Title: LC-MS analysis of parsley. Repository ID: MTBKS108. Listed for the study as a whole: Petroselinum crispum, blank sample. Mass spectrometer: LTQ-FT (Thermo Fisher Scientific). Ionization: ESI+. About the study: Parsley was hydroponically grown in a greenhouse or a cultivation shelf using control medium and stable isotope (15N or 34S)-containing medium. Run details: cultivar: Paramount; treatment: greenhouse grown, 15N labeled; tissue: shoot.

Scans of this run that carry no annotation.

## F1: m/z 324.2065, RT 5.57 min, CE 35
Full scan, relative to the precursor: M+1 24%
Mass       Relative
212.1465   0.03
268.1780   1.00

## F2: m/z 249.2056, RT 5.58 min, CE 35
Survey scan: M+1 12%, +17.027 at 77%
Mass       Relative
100.8938   0.06
114.9960   0.26
116.9020   0.12
172.9640   1.00
175.0495   0.12
189.1657   0.02
202.9733   0.06
221.1840   0.04
230.9650   0.12

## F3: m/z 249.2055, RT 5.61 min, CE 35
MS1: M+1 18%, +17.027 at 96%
Mass       Relative
100.9532   0.05
114.9464   0.32
116.9243   0.13
173.0783   1.00
174.8969   0.07
203.0755   0.04
205.0703   0.03
221.1308   0.04
231.0504   0.15

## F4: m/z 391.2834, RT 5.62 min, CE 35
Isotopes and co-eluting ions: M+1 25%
Mass       Relative
148.9495   1.00
150.0526   0.35
166.9522   0.24
167.9919   0.13
239.0317   0.06
252.2433   0.02
279.3163   0.21
280.1145   0.24
303.0325   0.04
329.2016   0.03
347.2744   0.06
350.7347   0.10
373.6910   0.03
374.3605   0.05
375.2206   0.02

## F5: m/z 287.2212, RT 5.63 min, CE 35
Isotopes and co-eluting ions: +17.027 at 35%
Mass       Relative
111.0411   0.04
137.1190   0.04
161.0842   0.07
162.9620   0.06
175.0496   0.16
177.0809   0.05
186.9852   0.06
189.0938   0.06
199.1047   0.09
202.0416   0.06
203.0127   0.26
215.1395   0.04
223.0715   0.05
224.9961   0.20
231.0865   0.06
241.1982   0.03
243.1793   0.05
245.7831   0.23
259.2301   0.09
268.2907   1.00
269.2262   0.61
270.0966   0.08

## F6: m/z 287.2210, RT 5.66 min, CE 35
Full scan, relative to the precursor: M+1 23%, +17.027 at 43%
Mass       Relative
124.9150   0.09
149.0598   0.05
153.0055   0.05
161.1820   0.05
162.9040   0.05
186.9486   0.06
201.8119   0.06
203.0786   0.50
213.0801   0.05
217.1906   0.06
223.0592   0.13
224.9590   0.24
227.9137   0.06
228.8102   0.10
231.2551   0.14
241.1537   0.08
243.0948   0.11
245.7818   0.23
259.2389   0.11
268.3316   1.00
269.2697   0.87
272.0361   0.05

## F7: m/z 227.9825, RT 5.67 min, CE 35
Mass       Relative
175.1320   0.02
186.8999   1.00
209.0094   0.05
210.0840   0.05
210.9526   0.02

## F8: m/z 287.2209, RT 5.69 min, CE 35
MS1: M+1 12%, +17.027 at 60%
Mass       Relative
124.8555   0.05
144.9745   0.05
153.1339   0.05
163.0119   0.07
175.0277   0.17
199.1129   0.10
199.8365   0.04
200.9637   0.09
202.0530   0.08
203.0822   0.48
217.1287   0.15
223.1989   0.04
224.9734   0.19
229.2283   0.06
241.1528   0.12
243.1118   0.05
244.9857   0.09
245.8953   0.06
259.0104   0.15
268.2873   1.00
269.2952   0.78
272.1170   0.05

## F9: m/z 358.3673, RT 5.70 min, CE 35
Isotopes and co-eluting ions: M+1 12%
Mass       Relative
106.0258   0.03
314.3645   0.05
340.3655   1.00
341.3056   0.06

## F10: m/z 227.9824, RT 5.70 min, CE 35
Mass       Relative
182.1080   0.03
183.2337   0.02
186.8913   1.00
193.1234   0.02
209.1342   0.03
210.1245   0.08
211.1701   0.03

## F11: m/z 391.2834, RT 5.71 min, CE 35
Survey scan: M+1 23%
Mass       Relative
149.0047   1.00
150.0379   0.69
166.9307   0.20
168.0398   0.29
227.0164   0.04
258.2067   0.02
259.0519   0.02
278.7082   0.11
279.9464   0.28
332.7608   0.04
345.9843   0.03
347.1455   0.03
350.3790   0.04
351.1704   0.03
365.2925   0.04
373.6677   0.12
374.2686   0.10
375.2902   0.08

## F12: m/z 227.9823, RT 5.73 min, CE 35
Mass       Relative
186.8459   1.00
193.0859   0.02
209.0461   0.05
210.1567   0.05
211.2245   0.03

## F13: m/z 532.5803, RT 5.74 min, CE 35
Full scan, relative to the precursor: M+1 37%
Mass       Relative
175.1083   0.19
259.1293   0.38
280.7101   0.73
295.3439   0.31
296.3181   0.56
308.0043   0.54
322.2509   0.24
350.3321   0.27
383.0139   0.24
387.1500   0.40
398.4688   0.23
414.8774   0.62
420.0302   0.21
426.2808   0.37
455.1829   0.41
460.7171   0.35
469.4279   0.22
474.3381   0.59
502.4687   0.64
514.0574   0.40
515.1840   1.00
524.3148   0.32

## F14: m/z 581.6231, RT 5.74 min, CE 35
Mass       Relative
236.0263   0.10
243.0003   0.25
255.1337   0.30
280.9167   0.10
297.2773   0.05
299.0968   0.16
312.2617   0.11
314.2133   0.09
325.2867   0.24
327.1646   0.11
367.4492   0.12
388.8290   0.08
416.3406   0.16
450.3340   0.09
491.4937   0.14
502.6503   0.17
509.9080   0.14
544.5070   0.17
562.9695   0.04
564.1127   1.00

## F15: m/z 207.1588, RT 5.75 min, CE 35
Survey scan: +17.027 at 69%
Mass       Relative
88.9747    0.22
100.9304   0.03
123.1079   0.04
133.0634   0.48
145.0298   0.38
147.1505   0.02
148.8615   0.02
151.0035   1.00
160.9890   0.04
179.0798   0.03
189.0099   0.18

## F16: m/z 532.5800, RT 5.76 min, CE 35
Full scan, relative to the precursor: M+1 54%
Mass       Relative
163.0880   0.15
207.1275   0.10
215.0495   0.12
264.0703   0.15
283.3544   1.00
293.9682   0.16
296.2544   0.15
350.9904   0.09
410.8463   0.09
413.8366   0.12
416.3287   0.25
435.7263   0.27
452.7602   0.07
453.7449   0.14
457.1601   0.17
474.3994   0.36
488.2617   0.35
504.4603   0.25
514.9267   0.79
516.1572   0.09
518.7105   0.11
530.8215   0.11

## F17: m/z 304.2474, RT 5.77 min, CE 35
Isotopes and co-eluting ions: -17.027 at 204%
Mass       Relative
113.0494   0.07
172.0829   0.07
199.1608   0.02
200.1977   0.04
218.7739   0.06
240.9073   0.04
245.0382   0.04
257.0299   0.02
258.1834   0.06
258.9930   0.13
262.9051   1.00
263.7969   0.15
280.8132   0.15
286.0036   0.36
286.9271   0.50
292.3601   0.08

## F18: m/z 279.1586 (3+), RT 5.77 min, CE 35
Mass       Relative
100.9934   0.04
133.1989   0.04
144.9894   0.03
147.1922   0.03
148.9608   0.35
166.0229   0.03
166.9859   0.12
177.0801   0.03
200.9570   0.02
204.2372   0.07
204.9352   1.00
209.2351   0.02
219.1459   0.03
221.3288   0.05
223.0050   0.04
233.0854   0.05
235.1730   0.02
237.1854   0.05
238.0535   0.04
251.2935   0.06
261.1487   0.16
262.1805   0.05

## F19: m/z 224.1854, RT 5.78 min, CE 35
Mass       Relative
164.2080   0.02
178.0094   0.06
182.9545   1.00
200.8320   0.05
206.0317   0.03
207.0563   0.71
208.1214   0.10

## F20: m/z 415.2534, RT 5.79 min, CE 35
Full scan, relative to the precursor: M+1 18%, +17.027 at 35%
Mass       Relative
130.9655   0.05
133.0968   1.00
177.0876   0.35
187.1930   0.03
219.1874   0.08
220.1159   0.05
221.0043   0.22
265.1454   0.23
275.2041   0.05
285.1193   0.08
301.1489   0.06
309.2146   0.34
327.2616   0.13
328.0557   0.04
334.9719   0.04
368.8379   0.17
371.3081   0.24
373.6581   0.09
379.2828   0.08
387.2287   0.08
396.4217   0.17
397.3540   0.32

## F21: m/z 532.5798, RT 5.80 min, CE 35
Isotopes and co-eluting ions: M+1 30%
Mass       Relative
163.1717   0.08
265.3289   0.07
280.3030   0.11
281.7214   0.37
307.2090   0.08
326.8310   0.11
328.1632   0.08
334.8143   0.26
341.0718   0.09
400.4521   0.07
422.7444   0.11
424.0493   0.09
440.7348   0.12
448.1035   0.09
474.1869   0.07
486.0936   0.29
487.2098   0.11
491.9871   0.12
495.7717   0.08
503.4578   0.41
504.4090   0.10
514.8387   1.00

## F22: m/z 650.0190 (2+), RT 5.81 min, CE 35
Mass       Relative
282.5656   0.42
309.4934   1.00
591.0569   0.36
603.9826   0.52
606.1327   0.41
621.1312   0.40
630.2879   0.25
631.3275   0.36

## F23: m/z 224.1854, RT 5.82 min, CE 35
Mass       Relative
177.9890   0.04
182.9742   1.00
196.1674   0.04
200.8376   0.06
206.1097   0.07
207.0586   0.79
208.0730   0.08

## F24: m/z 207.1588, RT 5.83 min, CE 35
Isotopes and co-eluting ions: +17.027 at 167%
Mass       Relative
88.9395    0.19
119.0544   0.03
123.0794   0.02
132.9495   0.50
145.0042   0.28
146.9182   0.02
151.0661   1.00
161.0827   0.06
163.1309   0.02
165.1489   0.03
165.9325   0.03
177.2049   0.03
179.1233   0.04
189.0502   0.18

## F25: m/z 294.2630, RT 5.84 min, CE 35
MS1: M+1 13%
Mass       Relative
249.0031   1.00
252.9308   0.03
253.9163   0.02
276.0988   0.07

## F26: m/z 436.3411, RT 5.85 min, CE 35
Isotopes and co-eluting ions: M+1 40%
Mass       Relative
243.2588   0.04
261.2780   0.06
314.8688   0.02
357.0474   0.06
392.1984   1.00
396.6642   0.07
401.4064   0.03
414.7437   0.04
418.8189   0.03
420.0099   0.12
423.3735   0.04

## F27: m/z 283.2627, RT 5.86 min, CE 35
Mass       Relative
88.8804    0.33
94.9859    0.13
97.1243    0.08
109.1297   0.09
121.0811   0.09
122.9744   0.07
133.0009   0.67
135.1392   0.12
148.9690   0.10
165.1108   0.05
177.0364   0.74
195.1066   0.17
209.0685   0.07
213.1653   0.04
220.8821   0.06
227.1140   0.06
237.2329   0.09
239.1587   0.10
243.0147   0.05
247.2810   0.45
255.2557   0.04
265.1958   1.00

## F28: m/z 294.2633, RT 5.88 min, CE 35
Mass       Relative
172.9999   0.02
248.9716   1.00
252.9166   0.05
275.9955   0.03

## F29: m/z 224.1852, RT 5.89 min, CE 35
Mass       Relative
164.9268   0.03
178.0418   0.06
180.0758   0.04
182.9828   1.00
195.9878   0.06
200.8698   0.09
205.9986   0.10
207.0874   0.96
208.1443   0.07

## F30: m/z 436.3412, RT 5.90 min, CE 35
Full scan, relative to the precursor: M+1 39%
Mass       Relative
209.0496   0.03
240.1671   0.02
275.1580   0.04
296.8040   0.02
302.8864   0.04
354.6996   0.04
391.4425   0.52
392.1578   1.00
393.3458   0.02
395.2281   0.03
395.8873   0.06
410.8826   0.02
418.8840   0.08
419.5121   0.16
420.3199   0.06

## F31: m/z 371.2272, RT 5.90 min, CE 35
Mass       Relative
131.1482   0.06
133.0264   1.00
151.0824   0.07
177.0253   0.75
221.0258   0.28
222.8698   0.05
231.0280   0.04
239.2369   0.05
258.8729   0.09
263.3278   0.03
265.1768   0.11
281.0589   0.09
283.0202   0.31
308.3167   0.04
309.3156   0.13
310.3014   0.22
324.9731   0.17
327.2672   0.47
329.7763   0.16
343.3852   0.10
353.3430   0.42
354.9717   0.16

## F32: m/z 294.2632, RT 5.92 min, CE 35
Mass       Relative
173.0012   0.04
249.0432   1.00
252.9135   0.05
276.0865   0.02

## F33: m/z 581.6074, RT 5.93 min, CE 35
Mass       Relative
214.2381   0.03
246.0435   0.05
251.2308   0.10
311.6596   0.14
312.8055   0.05
366.9639   0.04
381.1959   0.09
402.9282   0.13
413.4772   0.06
418.7476   0.10
457.1848   0.06
546.6131   0.08
558.3604   0.05
560.1013   0.05
564.0269   1.00
564.9658   0.06
579.2214   0.10

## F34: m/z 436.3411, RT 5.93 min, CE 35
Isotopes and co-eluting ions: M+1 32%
Mass       Relative
133.0688   0.03
148.8192   0.05
198.9028   0.03
299.2171   0.02
330.3403   0.03
380.3932   0.02
390.8203   0.18
392.0017   1.00
395.8405   0.05
418.3500   0.04
419.3408   0.10
421.2410   0.03
427.9608   0.04

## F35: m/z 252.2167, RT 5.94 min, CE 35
Mass       Relative
86.8849    0.02
117.0792   0.04
129.1092   0.04
150.9866   0.20
207.1554   1.00
211.0069   0.28
220.2528   0.04
224.2159   0.06
225.1608   0.03
228.8438   0.02
234.0282   0.20
235.1018   0.05
238.2006   0.05

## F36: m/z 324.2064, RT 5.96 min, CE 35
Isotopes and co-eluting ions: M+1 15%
Mass       Relative
212.1095   0.03
268.1288   1.00
279.0011   0.02

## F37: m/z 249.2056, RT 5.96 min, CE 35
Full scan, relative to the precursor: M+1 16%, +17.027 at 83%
Mass       Relative
100.9941   0.05
117.0889   0.10
172.9830   1.00
174.9600   0.11
189.1574   0.02
203.0636   0.03
208.0203   0.03
220.8963   0.02
231.1839   0.14

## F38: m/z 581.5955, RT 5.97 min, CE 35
Mass       Relative
228.2552   0.07
283.3550   0.06
308.9691   0.04
311.3563   0.21
313.0688   0.13
315.2917   0.18
323.1497   0.11
327.2334   0.05
352.3110   0.08
374.8977   0.07
482.8887   0.07
520.5756   0.14
535.7119   0.05
545.1127   0.06
553.3702   0.13
563.4799   0.25
564.3669   1.00

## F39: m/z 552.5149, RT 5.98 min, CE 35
Mass       Relative
246.1472   0.32
254.8290   0.10
268.2639   0.14
278.9583   0.06
281.2580   0.14
283.7783   0.07
311.2272   0.15
314.2931   0.20
429.0954   0.13
446.3437   0.05
453.8850   0.05
464.4145   0.14
475.4757   0.07
489.6521   0.06
492.8504   0.09
506.9565   0.21
508.7607   0.06
511.1801   0.08
533.9708   0.17
535.2654   1.00

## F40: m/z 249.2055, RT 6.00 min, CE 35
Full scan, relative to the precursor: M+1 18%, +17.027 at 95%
Mass       Relative
101.0143   0.05
114.9240   0.28
116.9839   0.10
172.9578   1.00
174.9377   0.08
190.9593   0.02
203.0096   0.05
231.0394   0.13

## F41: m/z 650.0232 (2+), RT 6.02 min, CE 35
Mass       Relative
219.2132   0.25
297.3105   0.65
309.2743   0.45
365.3262   0.83
393.2645   0.53
481.2567   0.33
590.3798   1.00
591.3011   0.93
604.7648   0.45
607.0914   0.71
610.8527   0.77
613.7794   0.58
617.3361   0.31
631.3033   0.88
633.3391   0.19

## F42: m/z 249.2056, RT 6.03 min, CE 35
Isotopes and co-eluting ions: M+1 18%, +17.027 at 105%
Mass       Relative
114.9910   0.32
116.9392   0.10
172.9486   1.00
174.9579   0.10
221.1069   0.04
231.0062   0.13

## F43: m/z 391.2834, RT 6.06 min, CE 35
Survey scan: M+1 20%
Mass       Relative
148.9274   1.00
149.9604   0.53
166.9428   0.35
168.0047   0.12
259.7825   0.08
270.8123   0.05
278.9521   0.20
279.9910   0.30
304.0342   0.02
345.9812   0.03
347.3566   0.02
350.6845   0.04
374.2747   0.08

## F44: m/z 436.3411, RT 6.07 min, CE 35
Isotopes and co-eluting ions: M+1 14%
Mass       Relative
148.9180   0.02
259.9531   0.02
391.0322   1.00
416.2452   0.02

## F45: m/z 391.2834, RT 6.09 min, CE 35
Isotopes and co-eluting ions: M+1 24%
Mass       Relative
148.9865   1.00
150.0033   0.32
166.9219   0.41
167.9216   0.12
260.7740   0.07
278.9815   0.23
279.9884   0.39
329.1782   0.03
345.9859   0.08
347.1003   0.08
351.0449   0.03
374.0090   0.06

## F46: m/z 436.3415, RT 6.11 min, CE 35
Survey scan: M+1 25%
Mass       Relative
390.3835   0.10
391.0989   1.00
419.3005   0.04

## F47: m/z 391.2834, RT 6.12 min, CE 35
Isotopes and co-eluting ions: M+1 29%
Mass       Relative
148.9689   1.00
150.0020   0.37
166.8361   0.20
167.9530   0.17
193.9424   0.03
212.0147   0.03
258.2648   0.02
261.8913   0.07
278.9288   0.11
279.9914   0.17
296.1631   0.03
321.0335   0.05
333.1949   0.03
345.7854   0.02
346.6520   0.03
374.1400   0.04
375.1022   0.11

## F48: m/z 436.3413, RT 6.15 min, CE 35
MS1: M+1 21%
Mass       Relative
148.9390   0.04
279.0578   0.04
390.3839   0.07
391.0843   1.00

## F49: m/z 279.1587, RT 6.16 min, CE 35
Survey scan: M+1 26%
Mass       Relative
94.8693    0.04
123.1245   0.05
148.9789   0.31
155.0901   0.04
166.8174   0.11
187.0351   0.04
192.9615   0.03
201.1497   0.09
204.7888   1.00
208.9121   0.03
219.0903   0.07
220.1093   0.06
221.1909   0.04
233.0267   0.13
235.1643   0.04
236.2260   0.06
237.0733   0.05
237.9827   0.12
243.1913   0.09
251.1801   0.05
261.1287   0.34
263.0734   0.04

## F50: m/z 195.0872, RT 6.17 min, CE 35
Mass       Relative
89.0143    0.15
106.9855   0.03
110.0217   0.02
133.0354   0.18
138.0096   1.00
149.0529   0.02
150.9309   0.06
167.0924   0.02
177.1159   0.15

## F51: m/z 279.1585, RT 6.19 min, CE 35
Mass       Relative
147.1520   0.02
149.0103   0.22
166.9093   0.05
176.8989   0.02
195.1430   0.05
201.1029   0.07
204.8271   1.00
207.1078   0.03
209.1912   0.02
220.0013   0.03
232.9695   0.09
235.2341   0.03
238.0477   0.11
243.0954   0.06
251.2193   0.05
261.0743   0.31

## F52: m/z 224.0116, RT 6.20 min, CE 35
Mass       Relative
152.0228   0.03
153.0759   0.03
153.8789   0.02
165.0508   0.04
177.9593   0.03
182.9747   1.00
195.9386   0.03
205.2104   0.04
206.0690   0.07
207.0971   0.49
208.0986   0.10

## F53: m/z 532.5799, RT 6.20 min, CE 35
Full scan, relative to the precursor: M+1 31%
Mass       Relative
226.2386   0.10
250.9712   0.15
281.1919   0.25
283.2708   0.71
311.1700   0.21
354.1602   0.26
372.2437   0.15
379.3653   0.12
380.7711   0.27
391.8444   0.17
399.1552   0.24
416.1027   0.24
427.0037   0.14
453.0259   0.10
470.3483   0.22
485.9089   0.28
488.9637   0.12
491.1221   0.10
504.1693   0.28
514.0311   0.16
515.0200   1.00
515.8093   0.10

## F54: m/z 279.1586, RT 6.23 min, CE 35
Mass       Relative
87.0367    0.02
122.9479   0.03
148.9785   0.30
163.2004   0.03
167.0358   0.05
189.1005   0.03
193.0278   0.02
201.1814   0.03
204.0748   0.10
204.8723   1.00
219.0995   0.04
221.1305   0.05
222.9035   0.03
232.9846   0.06
234.9359   0.03
236.0580   0.02
237.0778   0.03
237.9890   0.08
251.1961   0.04
261.1180   0.15
269.8112   0.02

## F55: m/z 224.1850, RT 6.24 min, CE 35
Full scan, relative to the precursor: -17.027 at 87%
Mass       Relative
177.8828   0.08
182.8787   1.00
201.0236   0.05
206.1730   0.10
207.0636   0.84
208.1540   0.07

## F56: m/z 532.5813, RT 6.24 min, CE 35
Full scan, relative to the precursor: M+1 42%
Mass       Relative
173.9162   0.33
207.1087   0.23
248.9215   0.12
259.8418   0.17
264.1348   0.18
280.3154   0.14
294.2994   1.00
309.8351   0.44
337.1824   0.17
357.1056   0.15
365.0208   0.22
392.6903   0.12
451.5110   0.24
469.6576   0.14
470.8169   0.26
472.8279   0.14
474.1346   0.37
486.9034   0.45
491.7143   0.25
492.3769   0.13
514.1457   0.30
514.9547   0.41

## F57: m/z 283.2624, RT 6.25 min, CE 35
Mass       Relative
88.9710    0.25
94.9968    0.10
96.9945    0.06
107.1057   0.05
108.8950   0.04
121.0466   0.09
133.0623   0.57
135.0766   0.11
149.0949   0.06
163.1217   0.05
177.0390   0.47
191.2026   0.08
195.1275   0.18
213.0461   0.07
221.0080   0.10
225.2785   0.04
237.0379   0.05
239.1393   0.07
241.1446   0.11
242.0179   0.09
255.1577   0.05
265.1807   1.00

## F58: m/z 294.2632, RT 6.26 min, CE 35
Mass       Relative
248.9993   1.00
267.3002   0.02
276.0941   0.03

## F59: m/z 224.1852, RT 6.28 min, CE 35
Mass       Relative
178.0763   0.06
179.1871   0.02
182.9340   1.00
195.9505   0.06
201.0101   0.05
206.0963   0.07
207.0412   0.83
208.0991   0.11

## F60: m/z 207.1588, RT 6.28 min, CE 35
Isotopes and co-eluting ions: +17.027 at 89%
Mass       Relative
88.9828    0.22
100.9675   0.04
132.9668   0.56
137.0918   0.02
145.1028   0.34
147.0327   0.03
148.9996   0.03
151.0024   1.00
160.9925   0.06
163.1328   0.04
164.9573   0.03
165.9756   0.03
176.0834   0.02
179.0852   0.04
186.1534   0.03
189.0530   0.19

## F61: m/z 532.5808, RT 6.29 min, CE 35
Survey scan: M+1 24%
Mass       Relative
207.1612   0.58
225.8492   0.34
280.1527   1.00
294.0404   0.28
308.0072   0.16
370.6700   0.23
400.4407   0.26
419.9302   0.42
428.8571   0.35
433.2551   0.69
442.0657   0.27
459.2610   0.27
472.7321   0.31
485.7825   0.73
486.4112   0.81
490.8432   0.47
497.0294   0.52
514.7694   0.88
515.4789   0.59

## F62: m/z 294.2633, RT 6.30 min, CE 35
Mass       Relative
249.0928   1.00
252.8382   0.03
276.1311   0.02

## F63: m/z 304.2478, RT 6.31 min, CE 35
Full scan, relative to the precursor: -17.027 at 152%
Mass       Relative
163.0609   0.03
185.1229   0.02
190.1341   0.05
199.1423   0.09
217.1985   0.03
218.1916   0.03
218.9461   0.02
225.2363   0.02
232.2823   0.03
240.9174   0.05
243.1923   0.04
257.8000   0.05
258.8846   0.18
260.0055   0.02
261.0417   0.05
262.9118   1.00
263.8848   0.14
269.2152   0.08
280.8791   0.28
286.2172   0.53
286.9374   0.71
290.2456   0.03
